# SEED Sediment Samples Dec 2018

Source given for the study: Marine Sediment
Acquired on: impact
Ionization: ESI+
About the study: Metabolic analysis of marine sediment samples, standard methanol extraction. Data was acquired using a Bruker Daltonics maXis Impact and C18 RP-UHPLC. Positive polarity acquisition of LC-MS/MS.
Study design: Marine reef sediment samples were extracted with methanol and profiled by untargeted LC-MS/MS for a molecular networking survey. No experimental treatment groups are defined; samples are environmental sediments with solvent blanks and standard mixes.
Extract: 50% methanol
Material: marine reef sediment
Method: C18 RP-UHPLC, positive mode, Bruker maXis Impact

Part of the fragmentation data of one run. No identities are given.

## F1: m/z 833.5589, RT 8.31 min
831.5163[6] / 833.5583[1000]

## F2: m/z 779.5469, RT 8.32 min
89.0603[6] / 133.0855[21] / 174.9554[12] / 177.1089[16] / 200.9519[15] / 226.9501[17] / 232.9106[8] / 307.2602[13] / 309.2793[179] / 310.2802[17] / 353.3010[6] / 708.4462[7] / 708.9448[17] / 776.4819[7] / 776.5140[8] / 776.9643[12] / 778.0089[10] / 779.5490[1000]

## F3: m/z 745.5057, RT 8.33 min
745.5060[1000]

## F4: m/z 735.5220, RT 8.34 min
200.9507[5] / 309.2787[44] / 732.4413[7] / 735.5214[1000]

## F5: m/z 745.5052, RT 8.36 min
158.9637[29] / 200.9502[74] / 216.9218[25] / 226.9514[19] / 307.2639[26] / 336.9353[31] / 342.8712[12] / 404.9183[16] / 691.4902[12] / 724.7754[23] / 725.1222[21] / 743.4667[72] / 743.9653[80] / 745.5056[1000]

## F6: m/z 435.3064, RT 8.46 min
435.3055[1000]

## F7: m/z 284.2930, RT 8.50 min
80.9470[49] / 85.1027[48] / 102.0910[55] / 111.0777[51] / 284.2924[1000]

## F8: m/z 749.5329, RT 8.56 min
90.9761[41] / 158.9646[33] / 200.9498[26] / 216.9250[37] / 218.9146[24] / 226.9507[94] / 336.9194[21] / 352.8930[19] / 420.8823[30] / 468.8227[18] / 649.4077[30] / 724.7957[22] / 746.4681[40] / 747.4505[24] / 749.5326[1000]

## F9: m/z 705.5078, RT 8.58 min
90.9747[23] / 158.9629[51] / 200.9522[40] / 226.9496[148] / 702.4255[28] / 703.4623[43] / 705.5068[1000]

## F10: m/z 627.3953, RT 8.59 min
90.9766[16] / 128.9557[16] / 158.9635[26] / 216.9240[26] / 226.9481[55] / 311.2928[37] / 352.8911[19] / 624.0361[68] / 625.0292[21] / 627.3948[1000]

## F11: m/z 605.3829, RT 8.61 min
158.9597[16] / 200.9505[123] / 216.9229[12] / 311.2931[23] / 605.3820[1000]

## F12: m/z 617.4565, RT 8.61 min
200.9507[11] / 216.9206[19] / 228.9693[6] / 290.9258[7] / 331.9482[18] / 351.9565[13] / 352.9387[7] / 373.9709[7] / 393.9712[27] / 411.9788[7] / 413.9796[15] / 415.9699[13] / 455.9797[22] / 475.9958[18] / 477.9878[42] / 540.0031[132] / 558.0135[35] / 583.3669[96] / 583.8694[93] / 584.3733[31] / 614.8693[11] / 617.4545[1000]

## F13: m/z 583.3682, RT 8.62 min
128.9514[10] / 311.2919[23] / 312.2938[7] / 583.3685[1000]

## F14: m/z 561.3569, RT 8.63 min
128.9526[5] / 158.9606[10] / 184.8902[5] / 311.2937[41] / 312.2973[5] / 559.1261[8] / 559.5139[9] / 561.3560[1000]

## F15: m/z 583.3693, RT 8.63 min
252.8749[20] / 311.2896[28] / 581.2700[16] / 581.3497[29] / 583.3682[1000]

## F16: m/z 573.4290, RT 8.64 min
200.9519[12] / 311.2919[11] / 539.3441[115] / 539.8451[63] / 540.3390[14] / 573.4286[1000]

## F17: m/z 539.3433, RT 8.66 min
200.9498[64] / 282.2732[5] / 311.2913[29] / 312.2962[12] / 537.3304[8] / 539.3422[1000]

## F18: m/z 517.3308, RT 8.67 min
128.9501[5] / 184.8851[8] / 311.2932[33] / 517.3296[1000]

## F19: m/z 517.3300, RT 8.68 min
184.8876[19] / 190.9208[9] / 311.2908[24] / 517.3298[1000]

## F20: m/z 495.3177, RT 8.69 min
90.9760[13] / 158.9602[41] / 226.9504[15] / 242.8449[12] / 252.8713[17] / 311.2907[50] / 312.2927[14] / 495.3167[1000]

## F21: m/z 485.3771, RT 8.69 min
184.8899[37] / 216.9187[22] / 228.2309[43] / 255.2417[24] / 283.2602[47] / 311.2922[155] / 485.3772[1000]

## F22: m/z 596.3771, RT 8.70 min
89.0589[11] / 158.9621[15] / 190.9251[19] / 200.9508[55] / 226.9473[14] / 252.8760[9] / 311.2922[11] / 312.3257[15] / 326.8986[10] / 336.9239[10] / 337.3100[17] / 596.3764[1000]

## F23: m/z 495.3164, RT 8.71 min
158.9618[30] / 184.8839[51] / 226.9510[41] / 495.3159[1000]

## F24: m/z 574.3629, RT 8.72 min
90.9750[12] / 200.9508[21] / 337.3065[18] / 346.7836[10] / 571.3712[12] / 571.8433[9] / 574.3616[1000]

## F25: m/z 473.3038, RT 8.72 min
64.9738[104] / 184.8883[130] / 200.9508[221] / 473.3019[1000]

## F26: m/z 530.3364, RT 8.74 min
89.0594[6] / 90.9754[9] / 158.9601[7] / 190.9205[9] / 200.9492[28] / 337.3027[10] / 528.2808[6] / 530.3361[1000]

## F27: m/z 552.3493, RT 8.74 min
90.9751[23] / 158.9612[16] / 184.8851[16] / 216.9176[18] / 226.9465[11] / 337.3037[14] / 550.6260[74] / 552.3488[1000]

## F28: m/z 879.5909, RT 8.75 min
158.9654[5] / 226.9459[6] / 877.5599[7] / 879.5909[1000]

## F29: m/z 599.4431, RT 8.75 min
192.9149[31] / 200.9495[273] / 201.9514[35] / 312.3230[55] / 326.8977[43] / 336.9243[32] / 394.8801[33] / 530.3325[87] / 530.8337[57] / 596.3929[38] / 596.5950[31] / 597.3761[178] / 597.7092[136] / 599.4445[1000]

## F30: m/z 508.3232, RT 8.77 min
89.0576[10] / 184.8890[23] / 337.3053[17] / 508.3222[1000]

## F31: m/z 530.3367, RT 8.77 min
90.9753[54] / 184.8887[40] / 192.9190[34] / 200.9488[210] / 226.9472[38] / 530.3344[1000]

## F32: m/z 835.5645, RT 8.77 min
158.9613[12] / 200.9505[10] / 226.9471[27] / 430.9109[9] / 813.1650[6] / 832.5143[5] / 833.5510[38] / 835.5644[1000]

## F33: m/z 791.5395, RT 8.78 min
789.5240[25] / 791.5394[1000]

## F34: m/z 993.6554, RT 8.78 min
158.9615[18] / 226.9504[32] / 337.3031[11] / 378.9218[18] / 582.8832[16] / 791.5447[19] / 993.6586[1000]

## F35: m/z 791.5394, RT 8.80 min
158.9625[9] / 200.9485[15] / 216.9174[7] / 226.9474[16] / 768.8004[7] / 769.1393[7] / 769.4689[6] / 789.5228[190] / 791.5389[1000]

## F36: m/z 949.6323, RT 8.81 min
158.9619[18] / 200.9500[14] / 226.9484[50] / 336.9205[25] / 472.9094[9] / 882.2164[10] / 926.2053[8] / 949.6306[1000]

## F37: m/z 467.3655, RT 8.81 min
90.9746[38] / 128.9489[30] / 184.8846[54] / 464.8000[35] / 465.2258[61] / 467.3629[1000]

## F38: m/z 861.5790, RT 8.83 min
226.9477[7] / 861.5797[1000]

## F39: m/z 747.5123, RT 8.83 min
200.9482[220] / 216.9181[45] / 226.9444[39] / 307.2581[38] / 336.9245[79] / 724.7796[45] / 725.1089[31] / 725.4380[36] / 745.4973[1000] / 747.5110[528]

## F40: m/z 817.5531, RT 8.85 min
817.4071[5] / 817.5535[1000]

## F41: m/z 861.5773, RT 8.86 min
140.0655[21] / 158.9603[41] / 200.9499[51] / 226.9487[102] / 456.8329[18] / 796.5135[18] / 797.0149[36] / 830.5334[20] / 837.5035[33] / 837.8327[31] / 838.1757[24] / 838.5115[29] / 861.5790[1000]

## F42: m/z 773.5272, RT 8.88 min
226.9484[19] / 773.5274[1000]

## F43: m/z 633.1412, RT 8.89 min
109.1001[16] / 158.9605[44] / 226.8719[15] / 226.9459[87] / 294.8594[34] / 311.2873[15] / 329.2303[27] / 357.0614[18] / 362.9200[23] / 631.3864[18] / 631.4623[36] / 633.1387[1000]

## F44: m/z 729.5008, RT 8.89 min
728.4432[5] / 729.5014[1000]

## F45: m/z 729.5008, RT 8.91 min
90.9772[8] / 200.9492[8] / 216.9214[8] / 226.9482[13] / 252.8697[8] / 307.2580[16] / 388.8399[8] / 685.4383[9] / 710.0982[11] / 710.4341[14] / 725.7791[17] / 727.4802[17] / 729.5001[1000]

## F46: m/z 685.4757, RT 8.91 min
80.9477[5] / 216.9192[7] / 226.9469[14] / 685.4751[1000]

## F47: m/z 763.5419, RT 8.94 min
158.9592[10] / 174.9486[5] / 200.9488[15] / 216.9205[34] / 218.9158[6] / 226.9460[70] / 227.9557[6] / 294.9364[6] / 336.9190[8] / 352.8957[8] / 420.8769[6] / 720.4469[7] / 728.9791[6] / 730.4683[20] / 730.9691[25] / 731.4772[12] / 739.4564[13] / 739.7910[19] / 740.1210[14] / 760.4877[6] / 763.5421[1000]

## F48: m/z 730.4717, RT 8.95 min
200.9485[81] / 218.9124[47] / 226.9475[136] / 320.8550[43] / 388.8392[82] / 390.8667[55] / 698.9522[51] / 710.0994[135] / 710.4210[62] / 727.4938[49] / 728.4864[503] / 730.4689[1000]

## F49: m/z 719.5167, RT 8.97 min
174.9523[9] / 200.9494[14] / 226.9473[9] / 252.8714[6] / 310.8250[5] / 320.8606[8] / 686.4456[12] / 686.9514[10] / 687.4532[6] / 695.4193[7] / 719.5157[1000]

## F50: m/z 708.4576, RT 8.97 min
158.9597[80] / 200.9501[140] / 226.9474[121] / 232.9035[91] / 252.8726[49] / 310.9198[77] / 336.9230[98] / 446.8950[55] / 676.4185[57] / 677.4338[63] / 705.4348[60] / 706.4302[65] / 708.4595[1000]

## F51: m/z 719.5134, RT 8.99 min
158.9606[32] / 174.9496[39] / 200.9497[57] / 216.9179[36] / 226.9471[30] / 242.9385[29] / 307.2593[21] / 310.8293[41] / 310.9215[54] / 320.8445[20] / 378.9114[26] / 446.8932[33] / 625.3569[28] / 686.4423[79] / 686.9480[79] / 687.4550[22] / 695.4182[28] / 695.7739[52] / 716.4236[28] / 717.5070[23] / 717.9540[26] / 719.5154[1000]

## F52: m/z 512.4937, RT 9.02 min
128.9528[37] / 184.8846[84] / 228.2302[40] / 256.2581[1000] / 257.2602[184] / 258.2645[37] / 274.2700[96] / 283.2581[697] / 284.2602[160] / 311.2903[49] / 510.3355[208] / 510.8319[72] / 512.4954[809]

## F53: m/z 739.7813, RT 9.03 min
90.9741[39] / 140.0640[36] / 158.9600[82] / 200.9493[181] / 226.9452[77] / 307.2592[35] / 336.9201[78] / 404.9059[55] / 569.2990[31] / 640.0310[86] / 640.3622[49] / 675.4976[27] / 695.4108[51] / 695.7513[103] / 696.4382[27] / 739.7831[1000]

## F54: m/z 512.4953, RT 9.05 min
102.0890[55] / 184.8858[51] / 228.2277[78] / 242.8423[47] / 256.2583[1000] / 257.2611[212] / 274.2694[101] / 283.2573[849] / 284.2600[208] / 311.2910[73] / 510.3333[76] / 510.8393[98] / 512.4938[913]

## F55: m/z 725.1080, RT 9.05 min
158.9594[33] / 184.8821[21] / 226.9449[24] / 252.8710[24] / 320.8558[46] / 336.9202[31] / 541.3560[34] / 625.3552[50] / 625.6939[80] / 626.0385[55] / 654.4069[22] / 680.7458[44] / 681.0790[69] / 681.4224[30] / 685.4158[31] / 721.4590[30] / 722.3631[24] / 722.4556[28] / 725.1071[1000]

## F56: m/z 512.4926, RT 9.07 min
102.0895[86] / 184.8875[53] / 228.2258[36] / 256.2588[832] / 257.2608[214] / 274.2731[51] / 283.2573[1000] / 284.2614[151] / 311.2886[61] / 312.2869[34] / 512.4931[727]

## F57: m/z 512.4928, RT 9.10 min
102.0885[40] / 184.8854[47] / 228.2250[146] / 242.8423[42] / 256.2583[1000] / 257.2626[202] / 274.2664[56] / 283.2569[816] / 284.2598[171] / 310.8377[41] / 311.2861[79] / 510.8301[45] / 512.4937[985]

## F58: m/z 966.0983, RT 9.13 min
90.9757[18] / 158.9597[77] / 200.9456[80] / 216.9231[25] / 226.9474[131] / 294.9317[20] / 307.2584[22] / 352.9112[38] / 362.9220[30] / 420.8828[19] / 462.8044[19] / 488.8724[27] / 556.8555[34] / 624.8580[37] / 816.4745[36] / 816.9714[48] / 899.5621[126] / 900.0594[102] / 900.5645[86] / 963.6011[25] / 964.5705[21] / 966.0981[1000]

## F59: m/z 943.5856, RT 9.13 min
158.9617[29] / 200.9469[42] / 216.9214[13] / 226.9462[37] / 307.2555[29] / 310.9152[11] / 336.9196[33] / 362.9246[11] / 404.9013[17] / 504.8484[14] / 540.8824[13] / 794.4627[51] / 794.9670[40] / 795.4604[12] / 795.9622[11] / 877.5417[64] / 878.0428[39] / 878.5526[23] / 943.5849[1000]

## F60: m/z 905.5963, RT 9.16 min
158.9603[49] / 200.9465[47] / 201.1743[15] / 216.9182[35] / 226.9469[175] / 362.9191[24] / 378.9207[20] / 430.9030[39] / 833.5187[16] / 834.0365[16] / 877.5411[113] / 878.0467[53] / 885.2040[15] / 901.5638[70] / 902.0720[28] / 905.5923[1000]

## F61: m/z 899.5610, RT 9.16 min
158.9601[40] / 200.9440[22] / 216.9316[15] / 226.9452[99] / 320.8567[12] / 352.9037[24] / 354.8892[14] / 420.8872[34] / 488.8741[14] / 556.7865[13] / 556.8582[27] / 624.8500[18] / 750.4413[67] / 750.9424[64] / 751.4395[46] / 834.0275[30] / 835.0208[15] / 862.5415[18] / 863.0425[29] / 863.5515[22] / 897.5923[14] / 899.5612[1000]

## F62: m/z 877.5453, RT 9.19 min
90.9741[40] / 158.9583[108] / 200.9459[123] / 216.9165[116] / 226.9460[178] / 294.9278[33] / 307.2576[33] / 336.9201[101] / 342.8674[30] / 362.9188[36] / 378.9089[39] / 404.9029[56] / 472.8883[35] / 540.8746[38] / 728.4261[78] / 728.9193[86] / 811.5109[105] / 812.0073[95] / 840.5282[95] / 841.0198[61] / 875.5774[32] / 877.5453[1000]

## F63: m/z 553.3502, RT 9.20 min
80.9451[44] / 90.9734[42] / 158.9598[43] / 184.8808[33] / 200.9501[26] / 216.9157[36] / 226.9432[94] / 550.6164[307] / 551.3483[27] / 551.6249[186] / 553.3505[1000]
